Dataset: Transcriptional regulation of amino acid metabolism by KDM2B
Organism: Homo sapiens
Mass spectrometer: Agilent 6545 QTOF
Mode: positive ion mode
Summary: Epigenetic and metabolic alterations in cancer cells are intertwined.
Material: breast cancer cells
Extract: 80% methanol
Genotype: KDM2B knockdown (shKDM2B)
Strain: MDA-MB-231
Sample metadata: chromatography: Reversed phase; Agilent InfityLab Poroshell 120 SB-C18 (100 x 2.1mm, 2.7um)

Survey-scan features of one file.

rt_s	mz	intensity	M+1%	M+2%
575	889.0948	1.9e5	-	-
575	371.1949	1.8e5	-	-
575	626.2768	1.7e5	78	-
576	381.1107	6.5e5	19	-
576	775.4143	1.0e6	122	-
576	582.0639	9.0e5	-	-
576	581.8126	7.1e5	85	-
576	205.0025	5.7e5	-	-
576	883.2812	2.6e5	-	-
576	320.2057	2.1e5	18	-
576	883.6826	1.6e5	-	-
576	319.6019	1.6e5	72	-
577	375.0977	4.2e5	-	-
577	398.1735	3.0e5	20	-
577	161.0956	2.8e5	-	-
577	582.5653	2.6e5	-	-
577	883.0783	2.3e5	-	-
577	883.4832	2.2e5	-	-
577	888.8938	1.9e5	-	-
577	352.1317	1.8e5	-	-
577	414.2006	1.6e5	-	-
578	346.2220	3.7e5	-	-
578	335.1049	3.6e5	-	-
578	377.2329	3.3e5	38	-
578	369.1109	2.6e5	-	-
578	166.9845	2.5e5	-	-
578	288.1799	2.2e5	-	-
578	660.6041	1.9e5	-	-
578	513.2688	3.5e5	29	-
579	290.5971	4.2e5	65	-
579	773.9261	1.7e5	82	-
580	183.0776	1.6e6	11	-
580	254.1018	1.4e6	13	-
580	282.1328	8.7e5	14	-
580	228.1355	2.0e5	-	-
581	208.1535	5.2e5	-	-
581	262.1644	4.0e5	12	-
581	290.1953	3.4e5	-	-
581	114.0913	2.4e5	-	-
581	237.0750	2.2e5	-	-
581	706.1241	2.2e5	43	-
581	213.1119	2.8e5	-	-
581	565.3020	1.7e5	-	-
581	440.1473	1.7e5	-	-
582	360.2371	2.9e5	-	-
582	195.0865	2.3e5	-	-
582	288.1948	2.2e5	-	-
582	390.2477	1.7e5	-	-
583	218.1383	1.8e5	-	-
583	134.9961	4.0e5	-	-
583	797.4638	2.2e5	57	-
584	513.1471	3.2e5	28	-
585	644.8270	2.9e5	82	-
585	797.7146	2.1e5	-	-
586	643.3412	7.8e5	70	-
586	479.2854	1.4e6	26	4
586	169.0854	7.3e5	-	-
586	232.1536	6.9e5	11	-
586	141.0908	4.4e5	-	-
586	113.0598	4.1e5	-	-
586	204.1227	2.7e5	21	-
587	101.0599	1.5e6	-	-
587	357.2348	9.7e5	35	-
587	208.1539	8.5e5	-	-
587	125.0959	5.5e5	-	-
587	131.1065	4.2e5	-	-
587	550.3224	3.6e5	29	-
587	246.2058	2.5e5	17	-
587	696.4365	1.7e5	-	-
588	151.1114	5.5e5	-	-
588	258.1694	3.8e5	-	-
588	303.2268	2.4e5	-	-
588	93.0701	2.3e5	-	-
588	358.2696	3.8e5	24	-
588	188.1641	1.6e5	-	-
589	174.1850	8.8e5	-	-
589	893.4795	7.2e5	100	-
589	565.7415	2.5e5	58	-
589	585.3318	2.0e5	70	-
590	211.0961	2.8e5	-	-
590	404.2637	2.6e5	21	-
590	256.1535	1.9e5	-	-
591	309.2277	7.8e5	16	-
592	485.3077	2.6e5	75	-
592	399.2460	2.4e5	44	-
592	316.2724	2.1e5	31	-
593	260.1848	5.8e5	13	-
593	555.2860	4.9e5	25	6
593	215.1272	4.3e5	-	-
593	229.1429	2.4e5	-	-
594	376.2325	4.5e5	-	-
594	248.1483	2.6e5	-	-
595	348.2011	2.6e5	18	-
595	195.1014	1.7e5	-	-
595	868.1378	2.0e5	146	-
596	217.1426	9.6e5	12	-
596	189.1114	5.8e5	-	-
596	203.1271	4.8e5	-	-
596	185.1166	1.7e5	-	-
596	211.0930	1.7e5	-	-
596	234.1695	1.6e5	-	-
597	518.2597	1.3e6	57	-
598	243.0866	5.5e5	-	-
598	296.0829	5.5e5	-	-
598	400.1196	1.0e6	24	-
598	768.4173	2.5e5	70	-
598	486.0058	2.3e5	30	-
598	130.1588	2.2e5	-	-
599	377.0438	7.8e5	19	-
599	290.1587	2.9e5	14	-
599	304.1744	1.9e5	-	-
600	153.0906	1.7e5	-	-
601	379.2476	5.8e5	42	-
601	657.3825	3.2e5	98	-
601	185.1643	2.4e5	-	-
601	404.2272	1.8e5	-	-
602	552.2889	9.1e5	95	-
602	827.9296	2.3e5	86	-
603	858.1032	2.4e5	126	-
604	421.2581	1.9e5	46	-
605	230.1745	3.0e5	-	-
605	195.1376	2.3e5	18	-
605	213.1478	2.0e5	-	-
605	258.2059	2.0e5	-	-
607	234.2056	3.5e5	-	-
608	190.1431	3.8e5	-	-
608	218.1744	1.6e5	-	-
608	169.0853	2.8e5	-	-
608	173.1167	2.2e5	-	-
609	101.0962	4.7e5	-	-
609	957.2198	1.6e5	85	-
610	297.0892	1.9e5	-	-
610	478.1060	5.3e5	23	8
610	606.8298	2.7e5	50	-
610	755.4105	2.6e5	98	-
610	808.4375	2.6e5	132	-
610	957.4698	2.1e5	-	-
611	83.0860	4.6e5	-	-
611	452.2019	1.8e5	-	-
611	606.5811	1.8e5	103	-
611	207.1587	1.6e5	-	-
612	306.1905	3.1e5	19	-
612	86.0604	2.3e5	-	-
612	111.0805	1.9e5	-	-
612	163.0749	1.3e6	12	-
612	200.1638	2.6e5	-	-
612	290.1952	2.3e5	13	-
612	450.1681	2.2e5	29	-
612	652.5825	1.6e5	-	-
613	425.7838	5.5e5	51	-
613	334.2209	4.8e5	19	-
613	401.2604	4.4e5	32	-
613	262.1643	3.5e5	12	-
613	903.4481	2.8e5	97	-
613	755.2153	2.0e5	-	-
614	276.1795	3.8e5	11	-
614	304.2109	3.6e5	16	-
614	392.2530	3.4e5	20	-
614	314.1281	1.6e5	-	-
615	755.0135	1.8e5	-	-
615	325.1209	1.6e5	-	-
616	374.2162	2.0e5	25	-
617	229.1906	2.3e5	-	-
617	402.2476	2.0e5	-	-
617	139.1115	1.6e5	-	-
617	251.0458	1.6e5	-	-
618	126.1276	2.5e5	-	-
619	111.1169	1.3e6	-	-
619	632.3559	3.9e5	-	-
619	143.1428	3.0e5	-	-
619	632.1067	2.5e5	93	-
619	340.2589	2.1e5	35	-
619	129.1272	1.9e5	-	-
619	842.4715	1.6e5	134	-
620	214.1906	2.1e5	-	-
620	200.1830	1.7e5	-	-
620	362.2158	4.5e5	20	-
621	334.1846	3.9e5	15	-
622	458.2959	2.4e5	27	-
622	812.3970	2.2e5	56	-
623	812.6498	1.8e5	-	-
624	722.0215	2.7e5	91	-
624	622.8346	1.9e5	77	-
625	213.1957	2.5e5	-	-
625	392.2274	3.2e5	22	-
625	423.2741	2.4e5	52	-
625	203.1271	2.1e5	-	-
625	189.1114	1.8e5	-	-
626	783.4056	4.7e5	110	-
626	420.2577	3.1e5	-	-
627	456.1240	1.5e6	20	7
627	177.1478	3.2e5	-	-
627	271.2373	2.0e5	-	-
628	86.0605	2.2e5	-	-
629	264.1432	2.8e5	-	-
629	179.0634	9.4e5	-	-
629	632.8494	1.9e5	76	-
629	316.2257	1.6e5	-	-
630	114.0549	2.6e5	-	-
630	229.1428	1.8e5	-	-
632	117.1021	3.9e5	-	-
632	394.2059	3.3e5	19	-
632	735.3626	2.3e5	105	-
632	514.6276	2.6e5	76	-
632	782.4289	2.6e5	93	-
632	798.3931	1.6e5	83	-
633	227.1746	3.3e5	-	-
633	163.1325	2.2e5	-	-
633	663.3632	1.7e5	123	-
633	176.0928	1.6e5	-	-
634	203.1207	2.4e5	-	-
634	316.2112	2.0e5	-	-
634	217.1365	3.2e5	26	-
634	153.1270	1.6e5	-	-
635	114.0912	2.8e5	-	-
636	448.2896	2.5e5	47	-
636	445.2867	2.3e5	42	-
637	260.1847	3.6e5	15	-
638	304.2108	3.1e5	-	-
639	330.2264	2.1e5	-	-
639	575.8097	1.6e5	60	-
639	139.0749	1.7e5	-	-
640	242.1742	6.7e5	13	-
640	287.2320	5.2e5	-	-
640	513.1474	2.3e5	28	-
640	929.2804	1.9e5	-	-
640	689.3506	1.7e5	-	-
641	774.2344	2.9e5	73	-
641	177.1480	2.7e5	-	-
641	928.8785	2.6e5	-	-
641	774.0692	2.4e5	124	-
641	929.0795	1.9e5	-	-
641	222.2058	1.6e5	-	-
642	290.1408	3.6e5	18	-
642	682.3298	3.5e5	61	-
642	353.0470	2.0e5	19	-
642	889.1537	1.7e5	117	-
643	882.9349	3.7e5	87	-
644	494.2227	2.5e5	23	-
645	230.1745	3.0e5	-	-
646	261.2168	1.1e6	-	-
646	198.1484	1.0e6	-	-
646	666.8791	1.9e5	74	-
646	153.1270	1.7e5	-	-
646	183.1489	4.0e5	11	-
646	91.0564	3.1e5	-	-
646	467.3006	2.1e5	43	-
647	277.1277	1.4e6	12	-
647	294.1534	7.2e5	14	-
647	737.8777	4.3e5	79	-
647	203.0908	2.0e5	-	-
648	334.1847	2.4e5	-	-
649	350.2158	4.5e5	21	-
649	690.8829	3.9e5	51	-
649	396.8001	2.2e5	44	-
649	127.0387	2.1e5	-	-
649	690.6314	1.9e5	131	-
649	931.5282	1.7e5	97	-
650	160.0051	4.3e5	-	-
651	86.0968	2.3e5	-	-
651	255.1692	1.9e5	19	-
651	472.2311	4.8e5	47	-
652	91.0393	2.8e5	-	-
653	147.1375	2.2e5	-	-
654	778.4434	5.9e5	101	-
654	819.4821	2.6e5	103	-
654	878.8356	1.9e5	-	-
655	185.1529	2.6e5	-	-
656	864.4858	4.6e5	82	-
656	200.1638	3.6e5	-	-
656	478.1060	9.4e5	23	7
656	297.0893	7.1e5	12	-
656	824.7523	5.8e5	93	-
656	989.5018	4.9e5	13	-
656	989.3023	3.8e5	40	-
656	824.5876	3.7e5	154	-
656	989.7040	3.6e5	-	-
656	989.9075	3.3e5	-	-
656	501.1833	3.0e5	-	-
656	990.1070	2.9e5	-	-
656	510.0445	2.7e5	24	26
656	911.2434	1.8e5	49	-
656	892.8401	1.8e5	-	-
656	509.0350	1.7e5	-	-
657	335.1049	1.3e6	16	4
657	160.0422	1.2e6	-	-
657	380.1634	7.3e5	23	-
657	472.1196	5.5e5	21	10
657	352.1319	3.0e5	-	-
657	214.1987	2.0e5	-	-
657	824.4242	1.7e5	-	-
657	893.0426	1.6e5	-	-
658	340.2218	5.5e5	40	-
658	528.1800	2.4e5	28	-
659	219.0466	1.6e6	13	-
659	264.1045	1.1e6	16	4
659	823.4341	3.6e5	-	-
659	425.1367	3.0e5	20	-
659	404.2637	2.2e5	-	-
659	412.2195	1.8e5	49	-
660	153.0906	1.6e5	-	-
663	309.2264	2.6e5	16	-
663	326.2529	1.9e5	18	-
663	798.7464	1.7e5	87	-
663	663.8602	1.2e6	45	-
663	117.0910	1.2e6	-	-
663	884.4732	8.8e5	144	-
663	220.1537	3.2e5	-	-
663	231.1586	1.8e5	-	-
663	342.2632	1.8e5	-	-
664	663.6089	7.5e5	128	-
664	185.1529	3.3e5	-	-
664	233.1166	2.7e5	-	-
665	227.1272	3.6e5	15	-
665	167.0222	2.7e5	-	-
665	167.1426	2.4e5	-	-
666	202.1797	6.1e5	-	-
667	730.0785	8.3e5	120	-
667	425.1365	3.3e5	20	-
668	274.2006	4.9e5	16	-
668	229.1428	3.2e5	-	-
668	243.1584	3.1e5	-	-
668	508.2647	1.6e5	26	-
668	218.1201	3.9e5	-	-
668	246.1692	2.0e5	-	-
670	867.9189	4.5e5	-	-
670	867.6705	4.4e5	76	-
670	867.4207	2.4e5	63	-
671	463.2063	2.6e5	29	-
671	292.1742	1.9e5	-	-
671	255.1693	7.5e5	15	-
672	204.1227	9.3e5	-	-
672	113.0598	8.5e5	-	-
673	179.1061	1.3e6	13	-
673	196.1329	5.0e5	-	-
673	224.1640	1.9e5	-	-
673	220.1537	9.9e5	11	-
673	114.0912	2.9e5	-	-
673	416.2649	1.8e5	26	-
674	231.1583	7.2e5	-	-
674	260.1847	5.6e5	11	-
674	203.1271	3.8e5	-	-
674	217.1426	3.2e5	-	-
674	1019.1184	2.1e5	-	-
674	183.1010	1.6e5	-	-
675	137.0958	2.4e5	-	-
675	1018.9187	1.7e5	-	-
676	276.2164	2.2e5	-	-
676	295.0959	2.1e5	18	-
676	849.0972	2.0e5	106	-
678	699.8830	9.6e5	79	-
678	157.1219	2.1e5	-	-
678	761.9432	2.0e5	-	-
678	299.2316	2.8e5	-	-
678	798.6287	1.7e5	-	-
679	365.2537	2.3e5	-	-
679	798.8278	1.9e5	-	-
679	337.2223	1.7e5	-	-
680	183.1489	6.1e5	10	-
680	276.1794	4.9e5	11	-
680	105.0719	3.9e5	-	-
680	816.6352	2.6e5	-	-
680	157.1331	2.6e5	-	-
680	909.8295	1.9e5	-	-
681	1020.0437	5.2e5	15	-
681	1019.7893	4.4e5	86	-
681	816.2360	4.3e5	-	-
681	816.0332	2.9e5	-	-
681	1020.5443	2.6e5	-	-
681	255.1586	2.0e5	-	-
681	909.7171	1.9e5	125	-
681	1019.5420	1.9e5	-	-
681	241.1427	1.6e5	-	-
682	819.1462	2.8e5	-	-
682	815.8335	1.6e5	-	-
683	816.4362	3.0e5	-	-
683	181.0380	5.0e5	-	-
683	235.1434	4.3e5	-	-
683	819.3474	2.7e5	-	-
683	779.4281	2.4e5	-	-
683	744.9516	2.3e5	-	-
684	744.7691	3.3e5	-	-
684	390.2476	1.7e5	-	-
684	910.1615	1.6e5	-	-
685	243.2061	6.9e5	15	-
685	705.0523	3.7e5	-	-
685	169.1219	3.6e5	-	-
685	779.6084	2.7e5	-	-
685	959.6742	2.6e5	-	-
685	744.5865	2.4e5	-	-
685	909.9394	2.1e5	-	-
685	819.2464	2.1e5	-	-
685	857.3700	2.0e5	-	-
685	857.5670	1.7e5	-	-
685	351.2121	3.8e5	35	-
685	877.2299	2.7e5	122	-
685	960.0773	2.5e5	-	-
685	362.7508	2.4e5	41	-
685	959.8767	2.2e5	-	-
685	857.6676	1.8e5	-	-
